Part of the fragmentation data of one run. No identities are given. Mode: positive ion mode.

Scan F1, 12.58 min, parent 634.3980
mz,intensity
634.4008,999
283.1773,652
400.2600,410
273.2258,372
607.3599,364
332.1412,288
494.5072,281
342.3758,258
510.3236,258
341.0158,250
276.1208,235
491.3181,235
428.2980,227
117.0937,212
356.3099,212
568.3641,212
196.0981,205
432.3220,205
577.3718,205
580.2761,205
589.2506,197
345.0342,190
449.3390,190
581.2980,190
589.4736,190
261.9769,182
397.3371,182

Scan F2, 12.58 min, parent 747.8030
mz,intensity
747.8060,999
223.1366,59
253.1403,47
222.1324,45
372.2653,43
717.4853,40
543.3171,37
713.4454,37
109.0982,36
135.0049,36
352.0186,34
404.3995,34
81.0769,33
702.4689,33
133.0967,32
658.2759,30
358.9145,29
484.3301,29
533.2156,29
621.4024,29
623.4036,29
121.0610,28
174.1212,28
303.2288,28
437.2628,28
552.1840,28
686.5109,28
317.2019,26
469.2927,26
516.9662,26
688.3467,26

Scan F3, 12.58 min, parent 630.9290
mz,intensity
610.7312,999
175.1311,842
517.3881,666
390.2750,653
405.7293,627
574.3976,564
547.4414,538
213.1508,500
175.1454,448
89.0593,423
596.9869,410
263.0986,397
569.5589,372
207.0233,359
582.0247,359
571.4106,333
268.0089,320
491.3864,320
503.2902,320
527.4178,320
548.4351,295
214.1510,282
614.3740,269

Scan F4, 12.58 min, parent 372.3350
mz,intensity
175.1574,999
159.1210,813
109.0718,767
95.0889,720
147.1172,651
273.2518,628
73.0475,604
355.2992,604
269.0025,581
217.1995,511
291.2003,511
159.1122,488
161.1299,488
166.0486,488
251.1460,488
111.0470,465
163.1068,465
203.1606,465
365.3104,465
62.9806,442
177.1674,442
355.1658,442
87.0398,418
124.0860,418
223.2735,418
229.1323,418
266.9941,418

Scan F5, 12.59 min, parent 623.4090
mz,intensity
623.4131,999
304.1888,181
368.2201,116
378.1870,113
536.6494,113
605.5580,98
493.4751,95
596.5151,83
525.3250,74
577.3545,74
601.7197,74
70.0643,71
388.2317,71
271.1588,65
293.1886,65
381.2054,65
601.3817,65
311.2973,62
405.2624,62
405.3309,62
473.2097,62
216.9232,59
259.1490,59
309.3015,59
208.1006,56
215.1294,53
449.1877,53
490.3085,53
564.5210,53
605.1000,53

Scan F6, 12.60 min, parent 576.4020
mz,intensity
462.3755,999
503.3388,819
248.2207,721
354.9731,721
531.4166,622
409.1860,606
535.2197,589
558.3687,573
535.4368,508
316.9670,491
497.3138,491
140.9143,475
250.1458,459
353.2692,459
257.2423,426
555.8672,426
278.1891,409
549.3806,409
559.3765,409
342.8091,393
405.1655,393
230.1318,376
265.0941,376
535.3959,376
557.3448,376
557.3657,376
264.1165,360
306.1638,344
352.2081,344
514.4483,344
243.1697,328

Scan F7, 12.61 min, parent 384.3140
mz,intensity
351.3111,999
344.3405,957
87.0487,830
367.2345,816
229.1983,661
114.0521,608
368.2512,577
163.1468,535
114.0598,486
191.0590,478
344.3532,464
111.0445,436
115.0390,436
192.0851,408
86.0583,380
273.1167,366
157.0368,352
222.1173,338
229.0492,338
328.2743,338
97.1013,295
111.1179,295
254.1073,295
95.0860,281
177.0841,281
185.0319,281
214.1669,281
269.2302,281
303.1408,281
111.9029,267
317.1729,267
85.0974,253
225.1546,253
230.1327,253
251.1232,253
268.0560,253

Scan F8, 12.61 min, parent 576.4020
mz,intensity
264.1227,999
264.1584,590
303.0119,461
475.3475,436
279.1767,423
258.8239,410
270.1499,384
321.1836,384
129.0534,346
268.0001,346
125.1289,333
377.2862,333
559.4454,320
171.1197,295
117.0985,269
231.0990,269
476.3515,269
226.9839,256
303.1190,256
321.1367,256
321.1513,256
557.7152,256
160.0116,243
292.1582,243
317.2675,243
326.3031,243
484.4158,243
548.7814,243
117.0860,231
292.2223,231
353.2263,231
411.3382,231
516.3881,231
549.2737,231

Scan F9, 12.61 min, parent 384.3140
mz,intensity
344.3509,999
112.1150,686
343.0203,559
145.1077,542
384.3175,517
115.0399,339
125.1377,322
85.0991,279
192.1476,237
193.0952,237
210.8866,220
228.0589,220
105.0704,212
207.0936,212
299.1844,212
114.0556,203
116.0438,203
327.9999,203
265.1274,178
111.0048,169
302.2520,169
325.9699,169
343.1987,169
344.3079,169
367.2154,169
367.2500,169
82.0723,161
165.8772,161
249.1483,161
335.1886,161
139.1171,152
191.1690,152
222.9984,152
240.1192,152

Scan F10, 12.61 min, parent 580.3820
mz,intensity
544.4382,999
580.3884,277
542.6938,225
518.4260,200
450.2814,191
439.4605,157
168.0655,140
482.3629,140
379.2076,123
183.0615,111
553.4169,111
197.0487,106
266.2189,102
276.1602,98
499.4495,98
447.1940,89
549.3489,89
285.1558,85
313.1910,85
344.3583,85
412.1886,85
558.0051,85
562.4464,85
566.5944,85
219.0432,81
282.2763,81
150.0881,77
250.2097,77
293.0623,77
465.2252,77
484.2145,77
523.3421,77
539.3007,77

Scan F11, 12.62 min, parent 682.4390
mz,intensity
409.2758,999
388.7455,939
665.4734,787
59.0573,757
441.3189,741
641.4445,741
657.4200,726
413.2490,620
326.3163,605
186.1272,545
198.1529,500
635.8949,500
651.6635,500
322.1966,484
175.1335,469
293.1758,469
609.3373,409
416.3313,394
426.3824,394
655.0787,394
194.1153,379
641.9511,379
298.1064,363
308.2185,363
317.1302,363
682.4465,363
665.6677,348
159.1377,333
227.1326,333
319.2066,333
541.3152,333

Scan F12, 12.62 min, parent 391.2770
mz,intensity
206.1715,999
112.0971,741
293.1170,517
308.2398,423
307.0906,353
109.0642,341
133.0900,329
210.1931,317
237.1818,317
353.6966,306
163.0688,282
193.0828,282
203.0970,259
231.2185,259
341.3139,259
231.2111,257
195.0709,247
161.0979,235
191.1750,235
323.0450,235
195.0965,223
309.2611,223
204.9672,212
285.2553,212
295.1582,212
374.2222,212

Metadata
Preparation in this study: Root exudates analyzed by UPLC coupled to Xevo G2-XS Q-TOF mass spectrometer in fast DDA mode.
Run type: pooled QC
Title: CoverCrop RootExudates LCMS/MS DDA
MassIVE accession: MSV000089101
